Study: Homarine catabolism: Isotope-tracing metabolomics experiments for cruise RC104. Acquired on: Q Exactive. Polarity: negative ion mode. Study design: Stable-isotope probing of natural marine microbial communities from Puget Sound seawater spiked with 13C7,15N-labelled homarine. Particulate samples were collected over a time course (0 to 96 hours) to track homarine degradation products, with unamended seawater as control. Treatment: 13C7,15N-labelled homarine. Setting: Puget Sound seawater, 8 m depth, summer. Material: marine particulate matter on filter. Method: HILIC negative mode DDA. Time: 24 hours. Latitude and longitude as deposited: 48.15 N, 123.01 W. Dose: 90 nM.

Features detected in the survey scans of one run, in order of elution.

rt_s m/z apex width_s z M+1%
610 299.016 1.7e4 16 - -
610 157.862 1.7e4 19 - -
610 157.005 1.5e4 24 - -
610 152.001 1.3e4 20 - -
610 93.016 1.2e4 9 - -
611 119.946 5.1e4 23 - -
611 212.939 3.1e4 14 - -
611 150.886 3.1e4 24 - -
611 176.975 2.7e4 11 - -
611 346.891 2.6e4 22 - -
611 196.064 2.4e4 27 - -
611 167.091 2.3e4 19 - -
611 166.094 1.8e4 20 - -
613 214.937 3.1e4 9 - -
613 230.914 2.0e4 11 - -
613 301.013 2.0e4 11 - -
613 216.099 1.7e4 24 - -
614 228.917 2.4e4 17 - -
614 165.090 2.3e4 19 - -
614 204.986 1.9e4 11 - -
614 239.140 1.4e4 36 - -
615 116.003 7.7e4 7 - -
615 168.033 2.1e4 25 - -
616 71.013 2.2e4 31 - -
616 276.932 1.8e4 66 - -
618 246.057 6.7e4 64 - -
618 61.036 2.9e4 19 - -
618 232.924 2.4e4 26 - -
618 174.828 2.0e4 21 - -
618 171.138 1.6e4 9 - -
619 197.957 2.0e4 20 - -
619 165.024 1.3e4 11 - -
619 235.121 1.3e4 13 - -
621 133.051 4.1e4 11 - -
621 163.027 2.3e4 13 - -
622 198.954 6.3e4 57 - -
622 224.007 1.5e4 8 - -
622 183.951 1.3e4 15 - -
623 110.898 4.0e4 68 - -
623 144.969 1.7e4 31 - -
623 97.216 1.6e4 12 - -
623 132.953 1.3e4 9 - -
624 160.051 1.8e4 18 - -
626 248.051 1.0e5 49 1 15
626 89.968 5.6e4 29 - -
626 159.077 5.3e4 22 - -
626 198.078 2.2e4 43 - -
626 96.986 1.9e4 16 - -
626 135.894 1.7e4 44 - -
626 89.013 1.6e4 24 - -
626 171.019 1.4e4 5 - -
627 87.971 7.1e4 32 - -
627 286.880 2.9e4 23 - -
627 254.938 1.9e4 29 - -
627 61.036 1.6e4 11 - -
628 131.035 9.1e4 7 - -
628 112.984 8.2e4 59 - -
628 122.035 7.0e4 14 - -
628 93.008 6.9e4 13 - -
628 121.051 6.7e4 7 - -
628 133.051 5.3e4 12 - -
628 108.901 5.1e4 72 - -
628 175.062 5.1e4 5 - -
628 159.067 4.0e4 13 - -
628 144.056 3.6e4 12 - -
628 125.034 3.0e4 10 - -
628 123.948 2.7e4 19 - -
628 116.024 2.6e4 36 - -
628 112.998 2.6e4 50 - -
628 123.019 2.4e4 8 - -
628 202.073 2.3e4 15 - -
628 171.077 1.9e4 19 - -
628 161.082 1.9e4 11 - -
628 133.040 1.9e4 41 - -
628 138.066 1.7e4 17 - -
628 138.030 1.7e4 33 - -
628 216.088 1.6e4 15 - -
628 184.062 1.5e4 11 - -
628 135.055 1.5e4 8 - -
628 120.019 1.5e4 15 - -
628 151.062 1.5e4 19 - -
630 106.921 1.6e4 23 - -
631 215.009 6.2e4 59 - -
631 142.972 4.7e4 26 - -
631 173.092 1.8e4 22 - -
631 108.919 1.7e4 33 - -
633 184.007 4.5e4 54 - -
634 74.939 9.7e4 53 - -
634 140.975 4.0e4 33 - -
634 125.945 2.3e4 39 - -
634 171.003 1.5e4 27 - -
634 107.037 1.3e4 30 - -
635 252.941 4.6e4 61 - -
635 164.038 3.3e4 32 - -
635 96.722 1.7e4 25 - -
637 99.969 6.4e4 34 - -
637 250.049 4.3e4 46 - -
637 253.093 3.4e4 18 - -
637 131.034 3.1e4 42 - -
638 61.115 7.6e4 12 - -
